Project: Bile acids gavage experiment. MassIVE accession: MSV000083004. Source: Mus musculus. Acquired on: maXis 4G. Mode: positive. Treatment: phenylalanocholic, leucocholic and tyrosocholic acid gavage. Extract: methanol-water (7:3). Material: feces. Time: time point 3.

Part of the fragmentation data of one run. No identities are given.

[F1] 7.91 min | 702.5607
101.0999 3
147.1091 3
175.1228 4
177.1139 4
279.2362 2
348.2275 2
348.2863 100
349.2867 29
350.2871 4
377.2631 40
378.2654 14
379.1588 2

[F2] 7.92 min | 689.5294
133.0894 2
335.1877 2
335.2549 24
336.2560 5
337.2561 2
377.2650 100
378.2673 20
379.2639 5

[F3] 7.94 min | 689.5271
263.1816 2
317.1750 3
323.1909 7
333.1497 3
333.2411 3
335.1846 13
335.2525 27
336.1737 2
336.2044 2
336.2574 6
375.2460 2
377.2024 2
377.2631 100
378.2690 26
379.2719 3
409.2294 2
595.3356 2
686.4681 2
687.4716 2

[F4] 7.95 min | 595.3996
209.0792 2
213.0789 2
267.1240 2
317.1773 82
318.1823 16
319.1841 2
335.1880 100
336.1907 14
337.1949 3
353.1926 3
358.2103 4
593.4026 3

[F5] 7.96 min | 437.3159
81.0753 6
84.0809 6
95.0901 8
107.0865 5
109.1052 10
133.1052 9
137.1377 7
139.0745 5
149.0976 5
151.1103 4
179.0450 5
179.1361 5
193.0870 5
210.1620 5
211.0712 5
225.0773 4
231.0882 4
275.1905 5
279.2325 10
280.2249 5
317.1801 100
318.1799 20
335.1866 88
336.1887 15
337.2029 14
338.2019 5
341.9747 6
345.1641 5
353.1979 13
363.1571 5
364.2309 6
435.2917 7
435.3949 5

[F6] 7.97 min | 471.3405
98.1108 5
124.0832 3
152.0778 5
155.0164 4
172.0860 3
191.0640 4
199.1152 4
211.1528 4
213.0824 5
250.2193 4
321.2752 45
322.2748 10
335.1916 6
339.2142 4
422.2879 4
471.3377 100

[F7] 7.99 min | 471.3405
81.0742 3
155.0096 6
168.9934 3
179.1140 4
209.1103 4
266.1040 3
306.1899 3
309.1314 4
317.1711 3
321.2751 27
322.2711 6
335.1908 3
413.3744 3
471.3407 100

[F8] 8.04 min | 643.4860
87.0482 3
89.0630 5
133.0861 4
147.1123 3
177.1222 4
184.0724 3
194.1195 6
259.1066 3
295.2121 3
296.9082 3
329.2469 3
331.1159 3
331.2253 100
332.2278 27
333.2374 12
333.2688 7
335.2198 5
335.2496 28
336.2505 4
465.3712 3
486.1629 3
512.2930 3
627.4357 3
640.4254 3

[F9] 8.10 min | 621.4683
103.0457 37
134.0995 30
151.0397 29
171.9758 29
175.0359 27
179.1053 31
191.1233 28
233.1044 33
251.1255 31
254.0719 37
265.9510 29
266.0598 40
292.9091 31
307.2209 70
308.2228 66
310.9882 30
311.2201 93
331.9242 28
334.9386 35
335.2590 42
337.2474 32
353.9478 35
361.2664 35
386.8651 35
410.1751 32
415.9690 43
455.9906 67
475.9843 33
477.9696 31
486.2604 33
487.2565 29
540.0158 100
557.9564 27
558.0161 32
609.3633 29
621.4648 56

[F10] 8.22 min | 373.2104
79.0620 8
91.0583 12
95.0901 12
109.1065 9
117.0760 8
121.1015 11
123.0468 100
124.0503 8
131.0036 8
133.1038 20
137.0613 10
145.0861 9
145.1062 8
147.1203 17
149.0171 9
151.0756 9
153.0090 9
157.1006 8
165.0517 9
175.0292 10
182.9177 10
184.1999 9
212.2348 21
213.2405 12
230.2452 33
231.2464 9
245.1558 9
283.2606 12
312.3651 17
317.1735 8
335.1851 8
337.2768 12
339.2098 9
370.4016 91
371.4078 98
373.2145 17

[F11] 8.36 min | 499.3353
107.0919 6
109.1088 3
137.0425 3
137.0643 3
181.0834 5
235.1284 3
285.2114 3
336.1853 3
349.2222 5
457.3524 3
481.2857 4
481.3265 10
482.3274 8
497.3524 5
499.3348 100

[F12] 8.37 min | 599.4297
151.0803 2
235.1371 2
277.1497 2
319.1920 26
320.1977 5
337.2030 100
338.2055 17
339.2054 3
355.2122 21
